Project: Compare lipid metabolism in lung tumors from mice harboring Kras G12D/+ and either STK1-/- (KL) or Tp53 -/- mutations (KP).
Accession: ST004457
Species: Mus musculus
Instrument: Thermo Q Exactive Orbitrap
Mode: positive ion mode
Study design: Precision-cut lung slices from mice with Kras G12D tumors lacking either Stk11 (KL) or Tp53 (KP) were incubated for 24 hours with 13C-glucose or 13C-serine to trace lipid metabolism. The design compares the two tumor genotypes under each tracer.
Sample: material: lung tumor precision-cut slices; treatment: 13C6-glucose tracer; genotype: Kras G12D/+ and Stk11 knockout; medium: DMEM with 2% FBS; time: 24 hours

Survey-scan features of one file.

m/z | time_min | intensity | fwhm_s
926.574 | 10.81 | 3.2e6 | 8
1468.010 | 10.81 | 9.9e5 | 8
962.695 | 10.81 | 8.2e5 | 4
722.532 | 10.82 | 8.0e6 | 7
1512.053 | 10.82 | 4.8e6 | 5
725.542 | 10.82 | 4.3e6 | 6
1583.046 | 10.82 | 1.4e6 | 6
1473.015 | 10.82 | 1.2e6 | 7
779.592 | 10.82 | 1.1e6 | 7
1449.016 | 10.82 | 1.1e6 | 8
1572.044 | 10.82 | 9.9e5 | 6
711.495 | 10.82 | 8.1e5 | 5
1500.046 | 10.83 | 6.4e6 | 6
1524.046 | 10.83 | 4.7e6 | 5
588.546 | 10.83 | 4.6e6 | 7
590.553 | 10.83 | 4.6e6 | 7
1567.028 | 10.83 | 3.6e6 | 5
774.526 | 10.83 | 3.4e6 | 6
592.560 | 10.83 | 3.2e6 | 7
582.526 | 10.83 | 2.1e6 | 7
799.567 | 10.83 | 1.8e6 | 18
909.547 | 10.83 | 1.8e6 | 7
1609.056 | 10.83 | 1.6e6 | 8
1517.071 | 10.83 | 1.2e6 | 5
1656.054 | 10.83 | 1.1e6 | 8
1510.080 | 10.83 | 1.1e6 | 4
1532.025 | 10.83 | 1.0e6 | 8
1555.021 | 10.83 | 9.5e5 | 5
759.556 | 10.83 | 8.1e5 | 6
703.509 | 10.84 | 8.0e6 | 8
777.536 | 10.84 | 6.0e6 | 7
584.532 | 10.84 | 2.7e6 | 8
780.596 | 10.84 | 2.1e6 | 7
1516.008 | 10.84 | 1.9e6 | 10
585.536 | 10.84 | 1.7e6 | 8
761.563 | 10.84 | 1.1e6 | 6
1565.071 | 10.84 | 8.6e5 | 5
1511.051 | 10.85 | 5.0e6 | 6
586.539 | 10.85 | 3.4e6 | 8
1513.056 | 10.85 | 2.4e6 | 5
778.589 | 10.85 | 1.8e6 | 7
763.570 | 10.85 | 1.5e6 | 6
729.503 | 10.85 | 1.2e6 | 3
784.609 | 10.85 | 1.2e6 | 7
1535.050 | 10.86 | 3.2e6 | 5
802.592 | 10.86 | 1.2e6 | 9
1540.006 | 10.86 | 1.1e6 | 6
804.537 | 10.86 | 9.4e5 | 11
594.567 | 10.86 | 8.9e5 | 6
778.540 | 10.87 | 2.7e6 | 6
793.498 | 10.87 | 2.3e6 | 7
589.549 | 10.87 | 1.8e6 | 7
971.574 | 10.87 | 1.6e6 | 6
1527.052 | 10.87 | 1.3e6 | 6
804.595 | 10.87 | 8.2e5 | 7
842.590 | 10.87 | 8.1e5 | 6
1632.054 | 10.88 | 2.5e6 | 8
1000.710 | 10.88 | 1.7e6 | 5
973.602 | 10.88 | 1.2e6 | 4
785.542 | 10.88 | 9.5e5 | 6
1003.720 | 10.88 | 9.3e5 | 3
1531.020 | 10.88 | 8.2e5 | 8
750.564 | 10.88 | 8.2e6 | 5
510.488 | 10.88 | 4.2e6 | 5
538.482 | 10.88 | 1.6e6 | 5
611.475 | 10.88 | 1.1e6 | 5
693.516 | 10.88 | 1.0e6 | 9
1541.011 | 10.88 | 8.2e5 | 7
769.498 | 10.89 | 6.0e6 | 9
905.584 | 10.89 | 5.0e6 | 7
888.558 | 10.89 | 3.5e6 | 7
794.502 | 10.89 | 1.3e6 | 8
1245.786 | 10.89 | 1.1e6 | 5
1169.784 | 10.89 | 1.0e6 | 9
932.797 | 10.89 | 1.0e6 | 10
809.515 | 10.90 | 4.1e6 | 16
976.710 | 10.90 | 2.4e6 | 5
848.579 | 10.90 | 1.0e6 | 6
670.640 | 10.90 | 8.3e5 | 19
760.511 | 10.91 | 6.3e6 | 14
690.506 | 10.91 | 2.6e6 | 13
779.532 | 10.91 | 2.4e6 | 6
947.574 | 10.91 | 2.1e6 | 5
952.711 | 10.91 | 1.9e6 | 4
871.757 | 10.91 | 1.5e6 | 20
923.574 | 10.91 | 1.4e6 | 6
862.625 | 10.91 | 1.4e6 | 5
856.774 | 10.91 | 1.1e6 | 12
803.532 | 10.91 | 9.7e5 | 6
1209.746 | 10.91 | 9.6e5 | 5
905.756 | 10.91 | 8.5e5 | 7
972.791 | 10.91 | 8.4e5 | 16
796.548 | 10.92 | 6.3e6 | 5
800.522 | 10.92 | 3.6e6 | 4
612.592 | 10.92 | 3.5e6 | 12
880.774 | 10.92 | 3.2e6 | 44
566.418 | 10.92 | 1.2e6 | 5
1249.739 | 10.92 | 1.1e6 | 5
649.518 | 10.93 | 7.1e6 | 6
668.633 | 10.93 | 6.7e6 | 46
1244.784 | 10.93 | 1.5e6 | 6
838.559 | 10.94 | 7.5e6 | 5
729.516 | 10.94 | 3.3e6 | 3
821.532 | 10.94 | 2.9e6 | 5
870.754 | 10.94 | 2.1e6 | 19
757.574 | 10.94 | 1.9e6 | 5
566.513 | 10.94 | 1.3e6 | 5
652.528 | 10.94 | 1.0e6 | 5
1024.677 | 10.94 | 9.8e5 | 5
844.579 | 10.94 | 8.3e5 | 5
563.503 | 10.95 | 8.4e6 | 5
568.534 | 10.95 | 6.3e6 | 5
752.543 | 10.95 | 3.4e6 | 4
634.480 | 10.95 | 3.0e6 | 6
931.794 | 10.95 | 2.5e6 | 19
864.558 | 10.95 | 1.4e6 | 12
637.490 | 10.95 | 8.7e5 | 5
776.522 | 10.95 | 3.0e6 | 6
969.607 | 10.95 | 2.1e6 | 4
1546.053 | 10.95 | 1.6e6 | 5
735.516 | 10.95 | 1.3e6 | 6
714.505 | 10.96 | 2.3e6 | 7
819.514 | 10.96 | 2.2e6 | 5
1570.056 | 10.96 | 2.2e6 | 4
990.957 | 10.96 | 1.8e6 | 4
824.579 | 10.96 | 1.5e6 | 7
1595.061 | 10.96 | 1.2e6 | 4
1193.784 | 10.96 | 9.7e5 | 9
679.706 | 10.97 | 9.1e6 | 3
820.578 | 10.97 | 6.8e6 | 6
803.552 | 10.97 | 3.2e6 | 5
705.553 | 10.97 | 1.3e6 | 5
677.692 | 10.97 | 8.4e5 | 3
796.578 | 10.98 | 3.7e6 | 6
834.527 | 10.98 | 2.1e6 | 8
779.552 | 10.98 | 1.8e6 | 6
713.510 | 10.98 | 1.7e6 | 5
945.607 | 10.98 | 1.6e6 | 5
749.532 | 10.98 | 1.5e6 | 5
928.590 | 10.98 | 1.3e6 | 7
512.503 | 10.98 | 1.2e6 | 6
691.510 | 10.98 | 1.1e6 | 10
800.580 | 10.99 | 2.7e6 | 6
1594.065 | 10.99 | 1.3e6 | 8
1616.062 | 10.99 | 1.1e6 | 4
1451.031 | 11.00 | 3.8e6 | 5
1475.031 | 11.00 | 2.4e6 | 4
674.320 | 11.00 | 9.0e5 | 5
704.593 | 11.01 | 4.5e6 | 6
1592.063 | 11.01 | 1.5e6 | 6
1425.016 | 11.01 | 1.4e6 | 6
751.557 | 11.01 | 1.4e6 | 9
1642.078 | 11.01 | 1.0e6 | 4
958.610 | 11.01 | 1.0e6 | 10
914.574 | 11.01 | 9.8e5 | 7
886.579 | 11.02 | 7.9e6 | 5
705.596 | 11.02 | 7.3e6 | 6
700.488 | 11.02 | 5.5e6 | 5
1365.036 | 11.02 | 1.8e6 | 4
891.534 | 11.02 | 1.6e6 | 5
703.497 | 11.02 | 1.1e6 | 4
911.564 | 11.02 | 8.1e5 | 6
908.594 | 11.02 | 7.9e5 | 4
1359.015 | 11.02 | 4.8e6 | 4
873.547 | 11.02 | 9.6e5 | 4
1356.006 | 11.03 | 8.8e6 | 4
731.532 | 11.03 | 5.3e6 | 10
707.603 | 11.03 | 3.2e6 | 5
1377.076 | 11.03 | 1.1e6 | 3
698.573 | 11.04 | 8.7e6 | 6
755.532 | 11.04 | 5.7e6 | 6
855.652 | 11.04 | 3.9e6 | 5
862.579 | 11.04 | 2.4e6 | 6
820.548 | 11.05 | 4.2e6 | 5
933.604 | 11.05 | 2.4e6 | 7
706.600 | 11.05 | 2.0e6 | 5
825.647 | 11.05 | 1.5e6 | 7
1593.068 | 11.05 | 1.3e6 | 6
561.524 | 11.05 | 1.3e6 | 5
1410.045 | 11.05 | 9.9e5 | 5
1568.064 | 11.05 | 9.4e5 | 4
1407.035 | 11.06 | 2.6e6 | 4
613.271 | 11.06 | 2.1e6 | 5
1081.698 | 11.06 | 1.6e6 | 5
867.535 | 11.06 | 9.8e5 | 5
766.630 | 11.06 | 9.0e5 | 4
1183.800 | 11.06 | 9.0e5 | 7
729.537 | 11.07 | 8.0e6 | 5
564.546 | 11.07 | 6.3e6 | 5
562.540 | 11.07 | 5.9e6 | 5
1401.016 | 11.07 | 5.3e6 | 4
568.560 | 11.07 | 4.9e6 | 5
560.533 | 11.07 | 4.4e6 | 5
561.536 | 11.07 | 3.1e6 | 5
578.593 | 11.07 | 3.0e6 | 5
570.567 | 11.07 | 2.8e6 | 5
574.580 | 11.07 | 2.6e6 | 5
580.600 | 11.07 | 2.3e6 | 5
696.474 | 11.07 | 1.9e6 | 5
572.573 | 11.07 | 1.8e6 | 5
760.610 | 11.07 | 1.4e6 | 5
741.575 | 11.07 | 1.1e6 | 5
731.738 | 11.07 | 1.1e6 | 3
750.577 | 11.07 | 1.1e6 | 4
759.606 | 11.07 | 8.8e5 | 5
949.699 | 11.07 | 8.7e5 | 4
751.519 | 11.07 | 8.7e5 | 5
762.617 | 11.07 | 8.7e5 | 4
566.553 | 11.08 | 7.1e6 | 5
563.543 | 11.08 | 3.5e6 | 5
576.587 | 11.08 | 2.7e6 | 5
726.526 | 11.08 | 2.5e6 | 5
559.530 | 11.08 | 2.5e6 | 5
754.590 | 11.08 | 2.0e6 | 4
1446.026 | 11.08 | 1.9e6 | 4
773.551 | 11.08 | 1.6e6 | 5
637.518 | 11.08 | 1.5e6 | 6
636.459 | 11.08 | 1.0e6 | 5
737.564 | 11.08 | 9.1e5 | 5
735.557 | 11.08 | 8.2e5 | 5
798.564 | 11.09 | 3.5e6 | 7
745.498 | 11.09 | 2.5e6 | 5
1065.704 | 11.09 | 1.7e6 | 5
752.582 | 11.09 | 1.4e6 | 5
572.431 | 11.09 | 1.3e6 | 6
649.401 | 11.09 | 1.3e6 | 6
582.607 | 11.09 | 1.3e6 | 6
739.571 | 11.09 | 1.2e6 | 4
1560.058 | 11.09 | 1.2e6 | 4
826.558 | 11.09 | 1.1e6 | 6
588.534 | 11.09 | 1.1e6 | 7
768.637 | 11.09 | 8.4e5 | 4
840.574 | 11.09 | 4.5e6 | 7
743.553 | 11.09 | 3.7e6 | 6
558.526 | 11.09 | 3.1e6 | 5
984.716 | 11.09 | 2.3e6 | 5
758.603 | 11.09 | 1.7e6 | 5
925.602 | 11.09 | 1.7e6 | 4
1199.795 | 11.09 | 1.2e6 | 5
738.567 | 11.09 | 8.2e5 | 4
805.536 | 11.10 | 5.4e6 | 5
823.547 | 11.10 | 4.1e6 | 5
857.584 | 11.10 | 4.1e6 | 5
776.579 | 11.10 | 3.9e6 | 5
840.557 | 11.10 | 3.6e6 | 5
772.548 | 11.10 | 3.3e6 | 6
787.538 | 11.10 | 2.6e6 | 4
613.518 | 11.10 | 2.5e6 | 9
955.579 | 11.10 | 2.4e6 | 5
787.526 | 11.10 | 2.3e6 | 5
793.548 | 11.10 | 1.8e6 | 4
975.820 | 11.10 | 1.6e6 | 5
635.539 | 11.10 | 1.0e6 | 5
589.518 | 11.11 | 5.3e6 | 5
802.537 | 11.11 | 3.3e6 | 7
854.554 | 11.11 | 2.7e6 | 14
960.716 | 11.11 | 2.6e6 | 5
778.558 | 11.11 | 2.4e6 | 5
1033.734 | 11.11 | 2.0e6 | 4
757.537 | 11.11 | 1.8e6 | 9
811.531 | 11.11 | 1.8e6 | 16
761.532 | 11.11 | 1.7e6 | 4
802.558 | 11.11 | 1.6e6 | 4
717.525 | 11.11 | 1.5e6 | 8
709.584 | 11.11 | 1.1e6 | 5
895.569 | 11.11 | 1.1e6 | 4
592.528 | 11.11 | 9.3e5 | 6
707.578 | 11.11 | 8.7e5 | 2
715.605 | 11.11 | 8.2e5 | 4
786.528 | 11.12 | 2.3e6 | 12
739.526 | 11.12 | 1.7e6 | 7
723.539 | 11.12 | 1.6e6 | 3
709.608 | 11.12 | 1.5e6 | 5
711.592 | 11.12 | 9.9e5 | 5
931.579 | 11.13 | 2.6e6 | 5
713.598 | 11.13 | 1.3e6 | 6
750.562 | 11.13 | 1.1e6 | 3
736.584 | 11.13 | 9.0e5 | 13
736.512 | 11.13 | 8.8e5 | 3
810.527 | 11.14 | 3.8e6 | 13
1024.677 | 11.14 | 2.0e6 | 5
769.548 | 11.14 | 1.6e6 | 4
1472.041 | 11.14 | 1.5e6 | 4
1229.772 | 11.14 | 1.4e6 | 5
659.512 | 11.14 | 1.2e6 | 5
716.521 | 11.15 | 3.2e6 | 9
1427.031 | 11.15 | 2.3e6 | 6
888.596 | 11.15 | 1.7e6 | 4
1450.084 | 11.15 | 1.6e6 | 5
1586.072 | 11.15 | 1.2e6 | 4
771.576 | 11.15 | 1.9e6 | 6
786.625 | 11.15 | 1.9e6 | 6
1620.092 | 11.15 | 1.3e6 | 6
1527.064 | 11.15 | 9.0e5 | 5
874.579 | 11.15 | 8.2e5 | 5
586.548 | 11.16 | 3.1e6 | 6
1412.050 | 11.16 | 1.6e6 | 6
765.585 | 11.16 | 1.3e6 | 6
733.618 | 11.16 | 9.9e5 | 3
731.612 | 11.16 | 9.3e5 | 7
1504.077 | 11.17 | 5.9e6 | 4
592.569 | 11.17 | 5.1e6 | 7
590.562 | 11.17 | 5.1e6 | 6
1459.067 | 11.17 | 4.5e6 | 5
594.575 | 11.17 | 4.4e6 | 7
1515.083 | 11.17 | 3.9e6 | 5
588.555 | 11.17 | 3.9e6 | 6
679.448 | 11.17 | 2.3e6 | 5
584.541 | 11.17 | 1.9e6 | 7
1463.081 | 11.17 | 1.6e6 | 5
1468.098 | 11.17 | 1.5e6 | 4
1520.039 | 11.17 | 1.3e6 | 6
778.597 | 11.17 | 1.2e6 | 6
727.598 | 11.17 | 1.2e6 | 6
822.527 | 11.17 | 9.9e5 | 9
761.572 | 11.17 | 9.4e5 | 5
962.728 | 11.17 | 9.1e5 | 8
771.514 | 11.18 | 7.4e6 | 7
1409.040 | 11.18 | 4.9e6 | 6
596.582 | 11.18 | 2.4e6 | 6
583.538 | 11.18 | 2.2e6 | 6
769.598 | 11.18 | 9.9e5 | 5
777.535 | 11.18 | 9.8e5 | 7
787.487 | 11.18 | 8.9e5 | 3
763.579 | 11.18 | 8.4e5 | 4
780.606 | 11.19 | 1.6e6 | 6
587.552 | 11.19 | 1.6e6 | 5
723.584 | 11.19 | 1.3e6 | 10
729.605 | 11.19 | 1.2e6 | 6
1510.096 | 11.19 | 9.4e5 | 5
794.532 | 11.19 | 8.1e5 | 12
677.559 | 11.20 | 6.0e6 | 5
782.611 | 11.20 | 2.2e6 | 6
1462.077 | 11.20 | 2.0e6 | 5
724.589 | 11.20 | 1.1e6 | 6
973.506 | 11.20 | 1.0e6 | 4
728.602 | 11.20 | 1.0e6 | 4
788.633 | 11.20 | 9.1e5 | 6
1408.037 | 11.21 | 6.2e6 | 6
1410.043 | 11.21 | 2.3e6 | 6
1511.053 | 11.21 | 1.4e6 | 4
814.595 | 11.21 | 1.3e6 | 4
810.566 | 11.21 | 8.6e5 | 10
1660.089 | 11.22 | 2.8e6 | 3
722.582 | 11.22 | 1.6e6 | 12
565.518 | 11.22 | 1.3e6 | 9
897.621 | 11.22 | 1.2e6 | 4
969.595 | 11.22 | 9.8e5 | 7
914.573 | 11.22 | 4.0e6 | 5
655.547 | 11.22 | 3.8e6 | 8
774.564 | 11.22 | 2.3e6 | 6
999.617 | 11.22 | 2.3e6 | 4
777.574 | 11.22 | 1.9e6 | 4
538.519 | 11.22 | 1.3e6 | 5
770.532 | 11.22 | 9.7e5 | 6
1677.117 | 11.22 | 8.9e5 | 3
764.581 | 11.22 | 8.9e5 | 8
1170.788 | 11.22 | 8.4e5 | 6
662.475 | 11.23 | 4.9e6 | 5
830.553 | 11.23 | 3.5e6 | 7
665.485 | 11.23 | 1.6e6 | 5
933.546 | 11.23 | 1.4e6 | 3
945.595 | 11.23 | 1.2e6 | 3
806.554 | 11.24 | 8.1e6 | 13
1477.047 | 11.24 | 3.4e6 | 5
1636.088 | 11.24 | 3.0e6 | 4
710.511 | 11.24 | 1.5e6 | 5
641.581 | 11.24 | 9.2e5 | 6
833.564 | 11.24 | 8.4e5 | 5
852.553 | 11.25 | 5.4e6 | 6
975.617 | 11.25 | 4.3e6 | 5
855.561 | 11.25 | 2.2e6 | 6
736.548 | 11.25 | 1.3e6 | 5
735.544 | 11.25 | 1.3e6 | 2
1615.080 | 11.25 | 1.2e6 | 5
1169.784 | 11.25 | 9.1e5 | 8
913.620 | 11.25 | 9.0e5 | 4
1653.115 | 11.25 | 8.4e5 | 3
1650.087 | 11.25 | 8.2e5 | 7
1432.037 | 11.26 | 4.0e6 | 5
739.558 | 11.26 | 2.2e6 | 5
1207.800 | 11.26 | 1.4e6 | 5
734.568 | 11.26 | 1.2e6 | 10
1591.079 | 11.26 | 1.1e6 | 5
951.617 | 11.26 | 8.9e5 | 6
866.573 | 11.27 | 4.7e6 | 6
1456.036 | 11.27 | 2.9e6 | 4
741.565 | 11.27 | 2.7e6 | 5
745.577 | 11.27 | 1.8e6 | 4
737.551 | 11.27 | 1.7e6 | 4
583.324 | 11.27 | 9.1e5 | 7
1686.105 | 11.27 | 8.7e5 | 3
640.577 | 11.27 | 8.7e5 | 7
883.600 | 11.28 | 4.6e6 | 6
950.816 | 11.28 | 3.5e6 | 29
909.545 | 11.28 | 2.7e6 | 6
750.504 | 11.28 | 2.5e6 | 5
740.562 | 11.28 | 2.3e6 | 4
1774.121 | 11.28 | 2.2e6 | 5
621.569 | 11.28 | 2.0e6 | 4
